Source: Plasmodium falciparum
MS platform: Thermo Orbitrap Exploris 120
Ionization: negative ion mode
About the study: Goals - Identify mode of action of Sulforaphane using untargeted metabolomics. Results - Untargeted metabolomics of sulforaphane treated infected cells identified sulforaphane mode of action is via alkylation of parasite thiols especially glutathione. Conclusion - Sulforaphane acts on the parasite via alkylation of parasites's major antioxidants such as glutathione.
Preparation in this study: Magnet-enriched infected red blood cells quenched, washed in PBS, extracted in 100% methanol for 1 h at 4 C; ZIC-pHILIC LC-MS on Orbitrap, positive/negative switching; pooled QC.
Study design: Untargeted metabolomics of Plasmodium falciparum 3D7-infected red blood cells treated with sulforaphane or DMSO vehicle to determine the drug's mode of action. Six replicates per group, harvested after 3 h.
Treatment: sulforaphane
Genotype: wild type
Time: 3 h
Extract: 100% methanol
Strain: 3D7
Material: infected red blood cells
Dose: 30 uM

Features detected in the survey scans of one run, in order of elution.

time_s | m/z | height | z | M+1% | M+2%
165 | 82.057 | 8.5e4 | - | - | -
165 | 701.532 | 7.2e4 | - | - | -
166 | 611.526 | 4.0e5 | - | - | -
166 | 896.603 | 2.1e5 | 1 | 51 | -
166 | 686.509 | 1.7e5 | - | - | -
166 | 306.252 | 1.4e5 | - | - | -
166 | 600.324 | 1.1e5 | - | - | -
166 | 647.466 | 1.1e5 | - | - | -
166 | 309.222 | 1.0e5 | - | - | -
166 | 331.264 | 8.9e4 | - | - | -
166 | 312.291 | 8.9e4 | - | - | -
166 | 130.087 | 8.4e4 | - | - | -
166 | 830.556 | 8.3e4 | - | - | -
167 | 790.539 | 4.2e5 | - | - | -
167 | 722.514 | 3.3e5 | - | - | -
167 | 254.221 | 1.9e5 | - | - | -
167 | 90.952 | 1.6e5 | - | - | -
167 | 337.331 | 1.5e5 | - | - | -
167 | 389.159 | 1.4e5 | - | - | -
167 | 747.563 | 9.9e4 | - | - | -
167 | 623.490 | 9.4e4 | - | - | -
167 | 307.264 | 9.2e4 | - | - | -
167 | 84.948 | 8.7e4 | - | - | -
167 | 82.281 | 8.2e4 | - | - | -
167 | 649.505 | 7.9e4 | - | - | -
167 | 778.560 | 7.9e4 | - | - | -
168 | 250.153 | 1.2e5 | - | - | -
168 | 255.224 | 1.2e5 | - | - | -
168 | 295.264 | 1.2e5 | - | - | -
168 | 873.606 | 1.1e5 | - | - | -
168 | 153.992 | 9.1e4 | - | - | -
169 | 241.217 | 5.4e5 | 1 | 18 | -
169 | 637.541 | 4.0e5 | - | - | -
169 | 538.522 | 1.8e5 | - | - | -
169 | 711.521 | 1.3e5 | 1 | 56 | -
169 | 640.561 | 7.9e4 | - | - | -
169 | 144.965 | 6.8e4 | - | - | -
170 | 313.181 | 4.8e5 | - | - | -
170 | 302.221 | 4.5e5 | - | - | -
170 | 807.559 | 4.0e5 | - | - | -
170 | 796.562 | 3.8e5 | - | - | -
170 | 250.145 | 3.1e5 | - | - | -
170 | 185.155 | 2.7e5 | - | - | -
170 | 639.511 | 1.5e5 | - | - | -
170 | 270.252 | 1.4e5 | - | - | -
170 | 781.543 | 1.3e5 | - | - | -
170 | 79.391 | 1.1e5 | - | - | -
170 | 301.208 | 9.1e4 | - | - | -
170 | 352.322 | 8.6e4 | - | - | -
170 | 255.226 | 8.4e4 | - | - | -
170 | 805.543 | 7.8e4 | - | - | -
170 | 754.540 | 7.6e4 | - | - | -
171 | 336.327 | 4.4e5 | - | - | -
171 | 703.512 | 1.6e5 | - | - | -
171 | 726.509 | 1.6e5 | - | - | -
171 | 524.300 | 1.5e5 | - | - | -
171 | 281.259 | 1.2e5 | - | - | -
171 | 611.490 | 9.8e4 | - | - | -
171 | 750.509 | 8.0e4 | - | - | -
172 | 688.493 | 6.5e5 | 1 | 42 | -
172 | 870.587 | 5.6e5 | - | - | -
172 | 388.155 | 4.5e5 | - | - | -
172 | 766.522 | 2.4e5 | - | - | -
172 | 362.197 | 1.0e5 | - | - | -
172 | 85.029 | 7.9e4 | - | - | -
172 | 91.398 | 7.9e4 | - | - | -
173 | 91.287 | 3.4e5 | - | - | -
173 | 522.284 | 3.0e5 | 1 | 32 | -
173 | 872.602 | 2.2e5 | - | - | -
173 | 802.560 | 1.8e5 | - | - | -
173 | 187.134 | 1.3e5 | - | - | -
173 | 836.593 | 1.2e5 | - | - | -
173 | 94.066 | 9.5e4 | - | - | -
173 | 374.245 | 8.6e4 | - | - | -
173 | 1008.736 | 8.2e4 | - | - | -
173 | 713.537 | 8.2e4 | - | - | -
174 | 804.540 | 1.7e5 | - | - | -
174 | 255.242 | 1.2e5 | - | - | -
174 | 318.216 | 1.1e5 | - | - | -
174 | 205.123 | 8.1e4 | - | - | -
174 | 756.555 | 7.2e4 | - | - | -
174 | 684.461 | 7.0e4 | - | - | -
175 | 283.256 | 3.3e5 | - | - | -
175 | 314.184 | 1.2e5 | - | - | -
175 | 207.139 | 1.1e5 | - | - | -
175 | 316.200 | 1.1e5 | - | - | -
175 | 395.244 | 9.9e4 | - | - | -
175 | 239.202 | 7.3e4 | - | - | -
175 | 597.305 | 1.8e5 | - | - | -
175 | 331.192 | 1.3e5 | - | - | -
175 | 343.170 | 1.1e5 | - | - | -
175 | 562.521 | 8.4e4 | - | - | -
175 | 797.565 | 7.0e4 | - | - | -
176 | 758.572 | 1.2e5 | - | - | -
176 | 303.224 | 9.3e4 | - | - | -
176 | 241.145 | 7.5e4 | - | - | -
177 | 804.576 | 2.9e5 | 1 | 46 | -
177 | 735.530 | 1.4e5 | - | - | -
177 | 752.525 | 1.4e5 | - | - | -
177 | 253.145 | 1.2e5 | - | - | -
177 | 238.128 | 9.7e4 | - | - | -
177 | 752.553 | 8.8e4 | - | - | -
177 | 619.587 | 7.5e4 | - | - | -
177 | 649.505 | 6.7e4 | - | - | -
178 | 317.212 | 4.2e5 | - | - | -
178 | 823.582 | 4.2e5 | - | - | -
178 | 818.595 | 1.1e5 | - | - | -
178 | 185.106 | 9.0e4 | - | - | -
178 | 326.306 | 8.1e4 | - | - | -
178 | 201.150 | 8.0e4 | - | - | -
178 | 689.620 | 6.9e4 | - | - | -
179 | 315.197 | 5.0e5 | - | - | -
179 | 764.563 | 4.8e5 | 1 | 26 | -
179 | 599.321 | 3.4e5 | - | - | -
179 | 132.929 | 1.6e5 | - | - | -
179 | 651.521 | 1.4e5 | - | - | -
179 | 616.471 | 8.3e4 | - | - | -
179 | 96.970 | 7.9e4 | - | - | -
179 | 213.150 | 7.9e4 | - | - | -
180 | 801.577 | 4.7e5 | 1 | 38 | -
180 | 736.532 | 9.5e4 | - | - | -
180 | 321.207 | 6.6e4 | - | - | -
181 | 750.545 | 6.1e5 | - | - | -
181 | 644.599 | 4.8e5 | - | - | -
181 | 639.558 | 2.1e5 | - | - | -
181 | 648.630 | 1.8e5 | - | - | -
181 | 88.285 | 1.2e5 | - | - | -
181 | 233.155 | 1.1e5 | - | - | -
181 | 829.607 | 9.1e4 | - | - | -
181 | 611.403 | 8.7e4 | - | - | -
181 | 183.139 | 7.6e4 | - | - | -
182 | 82.505 | 1.3e5 | - | - | -
182 | 79.726 | 1.2e5 | - | - | -
182 | 71.014 | 1.1e5 | - | - | -
182 | 539.524 | 9.7e4 | - | - | -
182 | 211.134 | 9.3e4 | - | - | -
182 | 571.289 | 8.4e4 | - | - | -
183 | 143.108 | 6.8e5 | - | - | -
183 | 664.524 | 6.6e5 | - | - | -
183 | 618.583 | 1.8e5 | - | - | -
183 | 206.163 | 1.6e5 | - | - | -
183 | 319.228 | 1.4e5 | - | - | -
183 | 791.592 | 1.2e5 | 1 | 45 | -
183 | 324.291 | 6.8e4 | - | - | -
183 | 824.547 | 6.6e4 | - | - | -
184 | 728.524 | 2.8e5 | - | - | -
184 | 645.602 | 2.6e5 | - | - | -
184 | 612.529 | 1.6e5 | - | - | -
184 | 719.533 | 1.5e5 | - | - | -
184 | 888.569 | 7.1e4 | - | - | -
184 | 235.170 | 6.6e4 | - | - | -
185 | 702.508 | 3.4e5 | - | - | -
185 | 79.615 | 3.1e5 | - | - | -
185 | 751.548 | 3.1e5 | - | - | -
185 | 780.540 | 2.6e5 | - | - | -
185 | 769.559 | 1.9e5 | - | - | -
185 | 96.009 | 1.3e5 | - | - | -
185 | 478.294 | 2.7e5 | - | - | -
185 | 480.310 | 1.5e5 | - | - | -
185 | 172.142 | 1.5e5 | - | - | -
185 | 640.561 | 8.4e4 | - | - | -
185 | 500.279 | 8.3e4 | - | - | -
185 | 1035.763 | 7.1e4 | - | - | -
186 | 196.984 | 2.0e5 | - | - | -
186 | 648.620 | 1.1e5 | - | - | -
186 | 281.259 | 9.5e4 | - | - | -
186 | 255.241 | 8.3e4 | - | - | -
186 | 779.580 | 7.6e4 | - | - | -
186 | 568.362 | 7.2e4 | - | - | -
187 | 114.936 | 3.8e5 | - | - | -
187 | 566.552 | 2.4e5 | - | - | -
187 | 333.207 | 2.1e5 | - | - | -
187 | 809.575 | 1.1e5 | - | - | -
187 | 632.599 | 8.4e4 | - | - | -
187 | 84.009 | 7.3e4 | - | - | -
187 | 143.035 | 7.1e4 | - | - | -
188 | 824.586 | 8.3e4 | - | - | -
188 | 169.123 | 7.8e4 | - | - | -
188 | 82.729 | 7.4e4 | - | - | -
188 | 389.270 | 6.6e4 | - | - | -
189 | 667.544 | 9.2e4 | - | - | -
189 | 92.022 | 7.9e4 | - | - | -
189 | 987.755 | 6.9e4 | - | - | -
190 | 257.155 | 2.0e5 | - | - | -
190 | 766.522 | 1.2e5 | - | - | -
190 | 189.132 | 1.0e5 | - | - | -
192 | 540.331 | 1.8e5 | - | - | -
192 | 257.176 | 7.3e4 | - | - | -
193 | 226.181 | 1.1e5 | - | - | -
193 | 439.256 | 8.5e4 | - | - | -
193 | 453.282 | 6.7e4 | - | - | -
194 | 582.342 | 2.3e5 | 1 | 40 | -
194 | 526.315 | 1.9e5 | - | - | -
194 | 449.310 | 7.2e4 | - | - | -
194 | 220.147 | 6.8e4 | - | - | -
195 | 556.326 | 2.0e5 | - | - | -
195 | 141.092 | 1.9e5 | - | - | -
195 | 121.041 | 6.7e4 | - | - | -
195 | 93.021 | 6.6e4 | - | - | -
195 | 284.114 | 1.0e5 | - | - | -
